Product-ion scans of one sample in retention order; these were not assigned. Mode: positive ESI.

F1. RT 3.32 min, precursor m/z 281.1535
peakList <- data.frame(mz = c(85.041, 127.083, 138.029, 153.068, 197.099, 198.124, 238.102, 239.149, 251.107, 253.157, 264.136, 265.121, 266.131, 281.152),
  intensity = c(1, 1, 1, 1, 1, 1, 1, 1, 15, 1, 1, 12, 5, 100))

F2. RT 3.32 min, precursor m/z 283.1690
peakList <- data.frame(mz = c(114.961, 121.064, 171.022, 175.110, 196.150, 225.120, 227.106, 239.104, 247.239, 253.113, 265.216, 266.127, 267.136, 283.167),
  intensity = c(13, 36, 5, 6, 4, 5, 11, 10, 4, 7, 4, 5, 10, 100))

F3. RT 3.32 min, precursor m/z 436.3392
peakList <- data.frame(mz = c(57.073, 74.103, 149.022, 167.034, 229.111, 279.154, 353.202, 383.326, 391.286, 395.293, 419.307, 419.336, 419.376, 436.342),
  intensity = c(3, 2, 61, 15, 4, 11, 3, 3, 43, 4, 11, 3, 6, 100))

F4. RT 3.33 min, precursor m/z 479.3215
peakList <- data.frame(mz = c(59.063, 88.077, 88.113, 89.115, 443.397, 461.399, 479.326),
  intensity = c(20, 7, 100, 24, 10, 10, 34))

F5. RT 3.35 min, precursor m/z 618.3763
peakList <- data.frame(mz = c(88.112, 500.155, 531.285, 557.168, 558.167, 558.383, 559.170, 600.165, 616.222, 618.370),
  intensity = c(24, 6, 6, 9, 13, 4, 67, 4, 8, 100))

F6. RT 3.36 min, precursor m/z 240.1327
peakList <- data.frame(mz = c(84.081, 85.041, 85.085, 98.979, 127.087, 149.022, 156.073, 158.012, 180.977, 198.093, 198.152, 222.155, 223.123, 240.134),
  intensity = c(3, 30, 3, 3, 53, 6, 6, 4, 9, 4, 3, 2, 9, 100))

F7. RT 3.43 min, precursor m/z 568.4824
peakList <- data.frame(mz = c(133.086, 265.215, 279.233, 327.199, 417.372, 433.362, 479.421, 487.453, 497.434, 515.446, 533.456, 550.379, 551.457, 568.479),
  intensity = c(4, 5, 5, 3, 3, 3, 3, 5, 22, 28, 77, 3, 58, 100))

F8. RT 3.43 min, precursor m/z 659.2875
peakList <- data.frame(mz = c(553.274, 574.381, 574.400, 597.167, 597.386, 599.289, 617.173, 618.180, 618.204, 621.457, 623.400, 623.441, 623.471, 659.289),
  intensity = c(2, 3, 2, 1, 1, 3, 2, 20, 1, 2, 2, 5, 5, 100))

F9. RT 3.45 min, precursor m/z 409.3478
peakList <- data.frame(mz = c(71.088, 72.091, 113.132, 149.023, 150.026, 167.034, 168.035, 261.148, 262.155, 279.160, 280.159, 349.246, 392.289, 409.348),
  intensity = c(2, 2, 2, 62, 32, 11, 5, 3, 3, 2, 9, 2, 54, 100))

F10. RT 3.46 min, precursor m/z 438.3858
peakList <- data.frame(mz = c(133.089, 169.024, 239.150, 253.129, 277.244, 357.351, 367.338, 375.364, 385.347, 397.299, 403.357, 420.353, 421.269, 421.366),
  intensity = c(4, 4, 13, 5, 4, 4, 5, 6, 31, 10, 100, 7, 5, 93))

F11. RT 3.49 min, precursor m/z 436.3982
peakList <- data.frame(mz = c(57.074, 71.088, 102.129, 117.090, 149.025, 167.033, 175.138, 227.234, 279.155, 285.280, 391.282, 419.308, 419.371, 436.393),
  intensity = c(6, 6, 4, 4, 26, 5, 5, 7, 4, 11, 28, 4, 100, 34))

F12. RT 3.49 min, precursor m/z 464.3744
peakList <- data.frame(mz = c(74.099, 137.099, 151.073, 165.092, 341.015, 343.016, 404.365, 405.236, 429.077, 429.373, 446.357, 447.116, 447.380, 464.369),
  intensity = c(53, 4, 4, 49, 4, 9, 4, 4, 7, 36, 10, 6, 8, 100))

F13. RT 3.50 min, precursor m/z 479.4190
peakList <- data.frame(mz = c(59.063, 88.079, 88.113, 89.117, 438.297, 443.387, 461.385),
  intensity = c(3, 5, 100, 21, 3, 6, 3))

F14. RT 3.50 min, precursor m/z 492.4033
peakList <- data.frame(mz = c(86.095, 100.117, 101.111, 102.129, 125.002, 149.021, 251.044, 307.109, 363.175, 419.231, 419.251, 433.272, 475.295, 492.403),
  intensity = c(4, 7, 7, 100, 6, 6, 11, 17, 36, 25, 8, 27, 55, 68))

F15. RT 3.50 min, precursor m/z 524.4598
peakList <- data.frame(mz = c(104.110, 123.121, 133.088, 184.074, 283.171, 453.405, 453.422, 471.420, 489.378, 489.432, 506.353, 506.368, 507.428, 524.453),
  intensity = c(6, 3, 5, 22, 3, 3, 4, 30, 3, 35, 7, 4, 69, 100))

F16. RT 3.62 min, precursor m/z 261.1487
peakList <- data.frame(mz = c(95.087, 98.975, 99.983, 140.003, 141.006, 158.994, 159.999, 160.008, 160.040, 201.033, 201.072, 242.986, 244.130, 244.179),
  intensity = c(11, 100, 18, 18, 60, 29, 20, 15, 25, 41, 17, 18, 24, 24))

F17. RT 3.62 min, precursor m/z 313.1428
peakList <- data.frame(mz = c(65.043, 91.056, 121.025, 149.023, 170.080, 195.105, 205.084, 210.104, 211.209, 212.128, 239.076, 295.191, 296.160, 313.147),
  intensity = c(3, 69, 5, 100, 2, 2, 23, 7, 3, 3, 6, 5, 3, 60))

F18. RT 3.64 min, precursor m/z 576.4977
peakList <- data.frame(mz = c(279.231, 305.248, 319.256, 375.329, 417.373, 447.343, 505.436, 523.448, 531.263, 541.460, 558.465, 559.470),
  intensity = c(12, 2, 2, 3, 2, 3, 2, 7, 2, 11, 2, 100))

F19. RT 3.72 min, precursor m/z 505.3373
peakList <- data.frame(mz = c(59.064, 125.097, 133.065, 133.086, 337.250, 338.215, 445.368, 446.335, 446.363, 447.368, 447.394, 469.398, 496.876, 505.341),
  intensity = c(18, 3, 4, 4, 5, 8, 3, 7, 6, 3, 5, 14, 6, 100))

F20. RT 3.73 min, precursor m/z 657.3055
peakList <- data.frame(mz = c(557.162, 597.415, 616.175, 621.436, 657.308),
  intensity = c(3, 13, 92, 2, 100))

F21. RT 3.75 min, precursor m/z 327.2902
peakList <- data.frame(mz = c(88.114, 98.985, 100.113, 152.062, 153.069, 174.992, 215.023, 228.093, 233.035, 250.999, 251.048, 309.279, 310.174, 310.243),
  intensity = c(12, 100, 12, 33, 15, 73, 30, 13, 18, 69, 20, 18, 13, 10))

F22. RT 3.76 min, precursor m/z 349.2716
peakList <- data.frame(mz = c(149.024, 254.903, 265.167, 266.155, 286.900, 296.912, 307.136, 307.187, 314.924, 331.946, 332.007, 332.216, 332.284, 349.271),
  intensity = c(2, 1, 2, 2, 1, 4, 1, 2, 3, 1, 2, 1, 2, 100))

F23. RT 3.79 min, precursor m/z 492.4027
peakList <- data.frame(mz = c(60.084, 86.098, 100.113, 101.111, 102.128, 149.019, 251.038, 307.113, 363.171, 391.281, 411.094, 419.235, 475.297, 492.402),
  intensity = c(3, 4, 8, 6, 100, 3, 5, 14, 26, 4, 4, 17, 38, 75))

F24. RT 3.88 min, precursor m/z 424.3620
peakList <- data.frame(mz = c(71.087, 89.061, 102.128, 109.098, 133.085, 177.112, 195.123, 239.150, 323.225, 325.286, 407.219, 407.337, 424.358),
  intensity = c(1, 10, 1, 1, 15, 4, 1, 68, 7, 4, 2, 30, 100))

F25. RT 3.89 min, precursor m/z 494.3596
peakList <- data.frame(mz = c(88.112, 102.130, 103.132, 155.009, 322.347, 340.357, 420.323, 435.175, 451.314, 459.384, 476.346, 477.292, 477.406, 494.356),
  intensity = c(1, 1, 1, 1, 24, 12, 2, 1, 1, 1, 11, 1, 2, 100))

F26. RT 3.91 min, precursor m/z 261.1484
peakList <- data.frame(mz = c(98.976, 99.978, 123.082, 139.997, 141.008, 158.996, 159.033, 159.996, 201.074, 202.070, 226.104, 244.142, 244.201),
  intensity = c(100, 39, 7, 11, 50, 43, 12, 68, 33, 20, 9, 44, 25))

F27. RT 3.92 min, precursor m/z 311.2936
peakList <- data.frame(mz = c(85.104, 168.080, 181.091, 194.156, 210.162, 221.117, 237.106, 239.239, 253.177, 276.197, 293.206, 293.281, 294.187, 311.290),
  intensity = c(10, 8, 8, 12, 11, 9, 14, 10, 9, 14, 15, 8, 15, 100))

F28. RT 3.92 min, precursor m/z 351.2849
peakList <- data.frame(mz = c(84.079, 123.120, 127.087, 149.131, 196.141, 197.126, 208.076, 226.154, 250.111, 268.130, 309.161, 316.153, 333.316, 351.289),
  intensity = c(2, 4, 4, 3, 1, 5, 5, 1, 4, 2, 10, 7, 10, 100))

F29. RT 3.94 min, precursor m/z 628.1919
peakList <- data.frame(mz = c(223.063, 266.998, 281.051, 341.011, 355.069, 371.098, 429.092, 445.103, 445.119, 517.248, 568.361, 611.293, 617.164, 628.190),
  intensity = c(31, 14, 20, 13, 96, 100, 16, 15, 11, 10, 10, 26, 10, 93))

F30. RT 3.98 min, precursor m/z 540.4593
peakList <- data.frame(mz = c(88.111, 100.112, 102.129, 372.963, 389.262, 405.335, 480.369, 487.426, 505.442, 507.112, 523.336, 523.395, 523.439, 540.451),
  intensity = c(3, 3, 28, 1, 4, 1, 2, 4, 5, 2, 2, 4, 3, 100))

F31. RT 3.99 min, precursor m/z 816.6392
peakList <- data.frame(mz = c(133.086, 177.110, 184.073, 341.344, 503.322, 547.333, 639.490, 716.468, 756.435, 780.551, 798.532, 798.565, 799.619, 816.641),
  intensity = c(1, 1, 11, 1, 1, 1, 1, 2, 2, 1, 1, 5, 12, 100))

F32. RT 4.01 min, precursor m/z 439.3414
peakList <- data.frame(mz = c(90.097, 95.088, 147.115, 151.074, 173.038, 240.145, 281.249, 286.172, 293.163, 351.321, 376.937, 394.296, 398.293, 422.356),
  intensity = c(8, 16, 20, 15, 21, 57, 65, 34, 14, 15, 24, 32, 100, 17))

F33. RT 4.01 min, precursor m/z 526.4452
peakList <- data.frame(mz = c(88.114, 103.043, 133.085, 205.189, 327.205, 341.176, 437.421, 473.368, 473.436, 491.444, 491.477, 509.376, 509.459, 526.449),
  intensity = c(31, 3, 5, 6, 12, 15, 4, 4, 41, 32, 6, 9, 17, 100))

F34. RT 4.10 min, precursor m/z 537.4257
peakList <- data.frame(mz = c(59.064, 147.066, 281.069, 282.047, 327.969, 337.207, 385.297, 436.230, 477.187, 477.326, 479.359, 502.426, 520.451, 537.418),
  intensity = c(17, 3, 1, 2, 1, 3, 1, 1, 1, 8, 3, 1, 2, 100))

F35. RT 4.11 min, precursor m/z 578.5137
peakList <- data.frame(mz = c(279.227, 293.246, 405.372, 419.351, 449.359, 479.371, 525.465, 543.475, 560.472, 561.484, 578.506),
  intensity = c(2, 2, 2, 3, 3, 8, 9, 31, 3, 100, 57))

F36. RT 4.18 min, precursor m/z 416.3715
peakList <- data.frame(mz = c(88.112, 135.081, 191.141, 193.127, 199.069, 247.201, 283.166, 287.163, 299.163, 339.232, 343.226, 399.230, 399.252, 399.328),
  intensity = c(53, 23, 14, 17, 18, 12, 21, 27, 27, 26, 15, 18, 100, 51))

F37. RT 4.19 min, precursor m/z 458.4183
peakList <- data.frame(mz = c(88.080, 88.113, 165.093, 357.275, 377.351, 398.291, 409.363, 423.317, 423.350, 441.184, 441.258, 441.344, 441.398, 458.414),
  intensity = c(5, 78, 11, 6, 5, 8, 5, 16, 5, 5, 4, 10, 6, 100))

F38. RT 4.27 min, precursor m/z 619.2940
peakList <- data.frame(mz = c(117.006, 117.015, 321.237, 339.245, 533.221, 560.144, 560.169, 560.184, 563.242, 589.280, 589.302, 601.490, 602.402, 619.293),
  intensity = c(1, 1, 10, 1, 2, 2, 3, 2, 3, 12, 3, 1, 2, 100))

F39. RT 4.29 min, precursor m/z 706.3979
peakList <- data.frame(mz = c(88.113, 184.072, 413.263, 414.293, 415.303, 616.185, 621.420, 631.168, 646.153, 646.192, 646.468, 648.167, 671.536, 706.401),
  intensity = c(14, 11, 5, 10, 19, 3, 10, 3, 6, 13, 3, 3, 16, 100))

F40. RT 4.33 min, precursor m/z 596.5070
peakList <- data.frame(mz = c(89.060, 133.085, 177.113, 279.227, 281.247, 327.198, 385.373, 515.482, 525.466, 543.471, 561.486, 579.393, 579.486, 596.508),
  intensity = c(2, 3, 2, 1, 2, 3, 1, 2, 2, 4, 26, 2, 52, 100))

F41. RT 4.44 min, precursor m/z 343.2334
peakList <- data.frame(mz = c(88.114, 102.094, 127.085, 163.076, 240.227, 241.992, 256.163, 282.279, 283.048, 284.165, 301.116, 308.306, 326.320, 334.227),
  intensity = c(57, 20, 46, 60, 20, 24, 100, 19, 21, 80, 22, 37, 70, 50))

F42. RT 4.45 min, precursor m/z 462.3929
peakList <- data.frame(mz = c(151.075, 164.984, 165.089, 166.085, 178.089, 179.001, 203.106, 247.061, 341.018, 427.251, 427.358, 444.383, 445.118, 462.393),
  intensity = c(4, 3, 4, 5, 3, 9, 5, 6, 5, 100, 8, 63, 3, 68))

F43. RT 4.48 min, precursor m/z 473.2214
peakList <- data.frame(mz = c(147.020, 147.117, 165.031, 210.990, 229.003, 305.035, 361.094, 417.158, 473.220),
  intensity = c(11, 3, 4, 3, 4, 5, 11, 100, 56))

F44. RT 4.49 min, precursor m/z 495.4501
peakList <- data.frame(mz = c(59.063, 223.042, 223.056, 224.056, 242.067, 262.222, 279.110, 413.263, 436.296, 436.315, 436.351, 439.139, 495.443),
  intensity = c(40, 1, 2, 13, 6, 6, 2, 64, 2, 10, 11, 2, 100))

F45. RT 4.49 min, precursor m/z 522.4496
peakList <- data.frame(mz = c(88.076, 88.113, 132.139, 165.089, 184.072, 379.288, 403.294, 435.351, 445.353, 487.389, 487.443, 505.377, 505.424, 522.449),
  intensity = c(2, 66, 25, 7, 6, 2, 4, 14, 5, 8, 6, 3, 6, 100))

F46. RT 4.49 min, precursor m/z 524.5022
peakList <- data.frame(mz = c(88.113, 104.104, 184.074, 184.089, 346.184, 462.279, 471.418, 489.394, 489.426, 489.454, 506.380, 507.303, 507.428, 524.503),
  intensity = c(96, 17, 34, 14, 13, 11, 46, 45, 39, 11, 35, 42, 19, 100))

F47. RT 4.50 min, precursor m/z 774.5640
peakList <- data.frame(mz = c(184.073, 756.551, 774.560),
  intensity = c(22, 78, 100))

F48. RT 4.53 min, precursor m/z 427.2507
peakList <- data.frame(mz = c(88.115, 89.117, 164.988, 179.002, 180.976, 194.994, 247.067, 263.054, 313.149, 410.386, 410.413, 427.251),
  intensity = c(3, 2, 5, 13, 2, 3, 11, 1, 2, 2, 5, 100))

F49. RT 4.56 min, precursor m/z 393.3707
peakList <- data.frame(mz = c(67.060, 71.087, 109.102, 114.138, 149.023, 150.026, 151.029, 167.035, 168.037, 169.036, 263.160, 281.164, 310.184, 393.373),
  intensity = c(5, 10, 40, 5, 96, 100, 74, 15, 18, 12, 5, 13, 5, 78))

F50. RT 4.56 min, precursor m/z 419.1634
peakList <- data.frame(mz = c(57.073, 71.087, 85.103, 127.147, 127.153, 149.024, 167.033, 275.163, 281.122, 293.174, 337.185, 363.097, 363.111, 419.165),
  intensity = c(6, 11, 7, 9, 5, 50, 5, 21, 6, 14, 9, 4, 4, 100))

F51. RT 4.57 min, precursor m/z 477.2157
peakList <- data.frame(mz = c(159.080, 193.040, 205.043, 213.162, 215.142, 223.051, 243.173, 271.206, 279.114, 305.034, 335.176, 361.096, 417.158, 477.219),
  intensity = c(3, 3, 2, 4, 11, 16, 5, 17, 34, 14, 59, 41, 100, 6))

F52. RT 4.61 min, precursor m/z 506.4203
peakList <- data.frame(mz = c(81.064, 88.076, 88.113, 377.092, 433.151, 447.342, 447.359, 465.318, 471.379, 488.407, 489.208, 489.297, 506.418),
  intensity = c(1, 3, 42, 5, 6, 12, 4, 1, 2, 3, 14, 3, 100))

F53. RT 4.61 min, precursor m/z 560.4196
peakList <- data.frame(mz = c(88.114, 157.102, 560.425),
  intensity = c(22, 2, 100))

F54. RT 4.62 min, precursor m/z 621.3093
peakList <- data.frame(mz = c(215.143, 223.052, 241.195, 243.175, 271.206, 279.115, 297.124, 335.177, 397.059, 433.153, 453.121, 509.183, 565.245, 621.306),
  intensity = c(4, 11, 2, 2, 10, 12, 2, 14, 4, 4, 19, 51, 38, 100))

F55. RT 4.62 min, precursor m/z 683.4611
peakList <- data.frame(mz = c(510.187, 511.191, 566.245, 567.250, 621.314, 622.313, 623.315, 683.462),
  intensity = c(3, 5, 2, 5, 4, 19, 100, 3))

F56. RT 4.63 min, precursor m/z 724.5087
peakList <- data.frame(mz = c(102.129, 103.088, 103.132, 104.071, 509.171, 510.176, 511.195, 567.250, 621.301, 622.309, 623.315, 683.229, 683.268, 724.510),
  intensity = c(27, 5, 8, 5, 3, 5, 9, 6, 15, 32, 100, 21, 3, 3))

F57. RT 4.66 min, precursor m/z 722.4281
peakList <- data.frame(mz = c(102.129, 509.183, 565.246, 621.309, 722.419),
  intensity = c(21, 7, 5, 100, 92))

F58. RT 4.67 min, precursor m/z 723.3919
peakList <- data.frame(mz = c(102.129, 103.131, 509.185, 510.185, 566.251, 621.307, 622.312),
  intensity = c(18, 3, 3, 6, 5, 19, 100))

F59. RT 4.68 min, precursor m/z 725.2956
peakList <- data.frame(mz = c(102.129, 622.306, 623.319, 624.319, 643.293, 684.233, 725.294),
  intensity = c(2, 5, 6, 18, 100, 7, 40))

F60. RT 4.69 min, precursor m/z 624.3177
peakList <- data.frame(mz = c(223.051, 224.054, 225.057, 280.116, 337.183, 454.122, 455.126, 456.129, 510.187, 511.191, 512.192, 567.253, 568.256, 624.317),
  intensity = c(2, 2, 2, 2, 2, 2, 3, 4, 3, 12, 20, 5, 16, 100))

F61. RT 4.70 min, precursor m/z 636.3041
peakList <- data.frame(mz = c(184.076, 509.182, 521.452, 522.965, 576.384, 576.416, 600.436, 619.201, 619.281, 619.306, 621.277, 621.317, 636.312),
  intensity = c(16, 39, 7, 17, 14, 10, 4, 47, 39, 20, 25, 100, 13))

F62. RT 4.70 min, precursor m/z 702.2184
peakList <- data.frame(mz = c(184.074, 223.064, 266.997, 281.050, 297.082, 341.019, 355.068, 371.100, 429.086, 445.121, 643.290, 644.295, 667.174, 702.213),
  intensity = c(3, 12, 8, 15, 8, 25, 53, 42, 37, 33, 55, 63, 15, 100))

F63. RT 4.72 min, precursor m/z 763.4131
peakList <- data.frame(mz = c(143.117, 143.155, 184.074, 616.172, 621.304, 621.320, 643.277, 643.308, 703.296, 703.412, 704.307, 721.304, 722.246),
  intensity = c(44, 100, 3, 32, 7, 4, 8, 3, 55, 2, 2, 9, 14))

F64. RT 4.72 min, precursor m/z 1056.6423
peakList <- data.frame(mz = c(509.184, 565.245, 621.307, 638.333, 666.365, 1056.641),
  intensity = c(5, 7, 100, 44, 2, 18))

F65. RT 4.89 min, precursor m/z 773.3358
peakList <- data.frame(mz = c(184.072, 614.175, 614.208, 616.152, 616.188, 622.303, 622.330, 622.355, 677.132, 700.470, 713.138, 713.400, 713.509, 773.338),
  intensity = c(7, 4, 2, 1, 1, 2, 7, 1, 1, 3, 1, 4, 2, 100))

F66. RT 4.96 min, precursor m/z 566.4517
peakList <- data.frame(mz = c(104.108, 165.093, 184.076, 381.118, 437.189, 493.251, 549.312, 566.453),
  intensity = c(3, 1, 3, 3, 10, 12, 58, 100))

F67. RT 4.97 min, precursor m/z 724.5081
peakList <- data.frame(mz = c(88.113, 100.112, 102.129, 146.982, 184.076, 465.255, 519.435, 541.418, 604.481, 625.400, 625.425, 665.414, 683.212, 683.231),
  intensity = c(3, 6, 8, 16, 5, 3, 24, 79, 4, 7, 6, 100, 7, 17))

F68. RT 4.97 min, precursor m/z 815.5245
peakList <- data.frame(mz = c(163.115, 184.076, 413.257, 556.508, 602.331, 625.513, 626.505, 630.309, 630.546, 658.377, 686.361, 718.576, 753.389, 755.415),
  intensity = c(36, 31, 100, 38, 35, 36, 89, 36, 67, 82, 88, 48, 44, 98))

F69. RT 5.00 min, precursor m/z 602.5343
peakList <- data.frame(mz = c(363.356, 382.186, 447.444, 447.462, 451.359, 465.464, 465.485, 493.464, 501.326, 549.482, 561.362, 567.493, 585.460, 585.512),
  intensity = c(10, 10, 10, 25, 10, 60, 13, 38, 11, 14, 13, 52, 10, 100))

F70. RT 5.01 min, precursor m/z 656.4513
peakList <- data.frame(mz = c(119.086, 133.064, 133.101, 309.042, 309.062, 371.288, 383.242, 445.352, 467.377, 591.380, 615.180, 639.423, 639.523, 656.457),
  intensity = c(26, 7, 2, 5, 7, 16, 3, 4, 10, 11, 7, 100, 20, 82))

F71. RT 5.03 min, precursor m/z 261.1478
peakList <- data.frame(mz = c(88.112, 98.977, 99.978, 99.985, 140.005, 141.003, 158.995, 159.009, 159.035, 159.997, 160.008, 220.059, 220.071, 244.206),
  intensity = c(12, 100, 22, 7, 29, 32, 29, 9, 28, 16, 11, 15, 7, 15))

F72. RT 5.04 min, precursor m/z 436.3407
peakList <- data.frame(mz = c(71.089, 85.100, 88.111, 127.154, 149.023, 167.036, 275.152, 275.173, 279.154, 391.285, 419.162, 419.318, 419.347, 419.401),
  intensity = c(9, 8, 5, 9, 99, 12, 11, 9, 11, 48, 19, 100, 6, 6))

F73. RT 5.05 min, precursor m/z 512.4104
peakList <- data.frame(mz = c(89.061, 133.087, 177.113, 327.202, 375.324, 417.339, 425.340, 463.419, 471.417, 477.380, 495.239, 495.372, 495.389, 512.414),
  intensity = c(7, 7, 5, 35, 2, 2, 10, 2, 2, 2, 2, 9, 4, 100))

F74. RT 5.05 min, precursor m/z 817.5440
peakList <- data.frame(mz = c(163.112, 219.174, 470.228, 526.294, 558.270, 576.269, 632.332, 688.395, 744.454, 800.523, 817.543),
  intensity = c(6, 10, 3, 2, 2, 21, 30, 69, 14, 6, 100))

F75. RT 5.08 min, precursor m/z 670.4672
peakList <- data.frame(mz = c(119.086, 135.080, 239.236, 367.282, 385.294, 501.355, 519.363, 653.438, 670.463),
  intensity = c(17, 2, 15, 3, 42, 25, 69, 100, 84))

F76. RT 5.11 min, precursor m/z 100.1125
peakList <- data.frame(mz = c(53.042, 55.058, 58.068, 59.061, 83.088, 100.114),
  intensity = c(8, 78, 3, 3, 78, 100))

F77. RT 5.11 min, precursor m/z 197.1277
peakList <- data.frame(mz = c(84.049, 84.083, 95.059, 113.033, 113.046, 113.071, 113.951, 138.032, 141.093, 152.931, 155.079, 155.972, 155.982, 197.126),
  intensity = c(5, 2, 5, 47, 14, 13, 22, 4, 6, 7, 44, 14, 7, 100))

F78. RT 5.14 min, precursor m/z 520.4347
peakList <- data.frame(mz = c(88.078, 88.113, 102.128, 184.073, 351.288, 369.302, 419.357, 461.364, 502.310, 502.344, 502.473, 503.305, 503.367, 520.435),
  intensity = c(4, 60, 2, 1, 8, 3, 3, 3, 1, 2, 3, 5, 5, 100))

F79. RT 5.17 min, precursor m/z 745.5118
peakList <- data.frame(mz = c(184.073, 514.462, 638.458, 713.484, 745.514),
  intensity = c(3, 3, 2, 100, 32))

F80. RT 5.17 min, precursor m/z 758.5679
peakList <- data.frame(mz = c(184.073, 515.462, 639.451, 697.521, 698.526, 758.565),
  intensity = c(16, 5, 12, 4, 68, 100))

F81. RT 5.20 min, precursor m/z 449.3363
peakList <- data.frame(mz = c(59.063, 59.084, 149.135, 449.335),
  intensity = c(55, 1, 1, 100))

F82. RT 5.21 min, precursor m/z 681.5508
peakList <- data.frame(mz = c(468.474, 474.479, 492.487, 498.485, 509.193, 565.249, 621.313, 622.477, 664.455, 681.549),
  intensity = c(2, 1, 1, 13, 1, 1, 2, 29, 1, 100))

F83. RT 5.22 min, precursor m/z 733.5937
peakList <- data.frame(mz = c(184.073, 675.542, 733.591),
  intensity = c(30, 100, 21))

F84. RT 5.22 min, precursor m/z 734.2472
peakList <- data.frame(mz = c(184.073, 616.175, 674.228, 675.543, 676.543, 734.251),
  intensity = c(10, 100, 18, 5, 43, 9))

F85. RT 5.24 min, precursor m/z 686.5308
peakList <- data.frame(mz = c(125.001, 184.073, 474.456, 492.470, 514.457, 545.458, 638.453, 639.455, 675.545, 676.548, 686.529),
  intensity = c(2, 46, 3, 3, 30, 2, 53, 4, 100, 12, 26))

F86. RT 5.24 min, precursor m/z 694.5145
peakList <- data.frame(mz = c(280.261, 448.788, 474.468, 492.475, 493.490, 579.533, 610.395, 621.341, 624.424, 628.404, 654.412, 664.974, 665.478, 694.516),
  intensity = c(2, 2, 10, 9, 2, 17, 1, 1, 1, 1, 3, 7, 2, 100))

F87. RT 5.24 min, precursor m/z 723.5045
peakList <- data.frame(mz = c(102.131, 184.073, 185.076, 514.457, 540.470, 617.171, 618.204, 622.348, 638.447, 664.467, 664.499, 694.516, 697.525, 705.505),
  intensity = c(14, 83, 34, 33, 51, 20, 19, 19, 39, 36, 19, 20, 100, 14))

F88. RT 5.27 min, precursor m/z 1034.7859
peakList <- data.frame(mz = c(514.458, 638.448, 643.332, 644.327, 697.521, 698.524, 1034.789),
  intensity = c(5, 18, 4, 7, 100, 11, 36))

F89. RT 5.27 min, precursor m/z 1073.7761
peakList <- data.frame(mz = c(616.176, 617.177, 638.445, 682.553, 697.523, 698.523, 699.520, 837.524, 1042.742, 1042.796, 1043.247, 1055.780, 1055.810, 1073.775),
  intensity = c(11, 30, 27, 7, 100, 27, 7, 7, 12, 23, 8, 6, 6, 72))

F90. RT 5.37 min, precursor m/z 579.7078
peakList <- data.frame(mz = c(59.063, 88.113, 100.113, 165.172, 352.357, 461.397, 516.486, 526.472, 544.450, 544.482, 561.510, 562.473, 562.497, 579.709),
  intensity = c(2, 37, 2, 2, 2, 4, 6, 20, 3, 35, 23, 5, 25, 100))

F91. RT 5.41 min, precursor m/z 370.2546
peakList <- data.frame(mz = c(59.064, 118.921, 136.930, 162.947, 222.014, 239.145, 262.250, 262.262, 335.326, 353.338, 353.359, 361.240, 361.256, 370.256),
  intensity = c(10, 6, 7, 21, 4, 3, 15, 3, 4, 21, 3, 6, 22, 100))

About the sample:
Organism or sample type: Homo sapiens
Run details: method: positive mode; clinical group: Sudden Infant Death Syndrome; material: postmortem serum
Dataset: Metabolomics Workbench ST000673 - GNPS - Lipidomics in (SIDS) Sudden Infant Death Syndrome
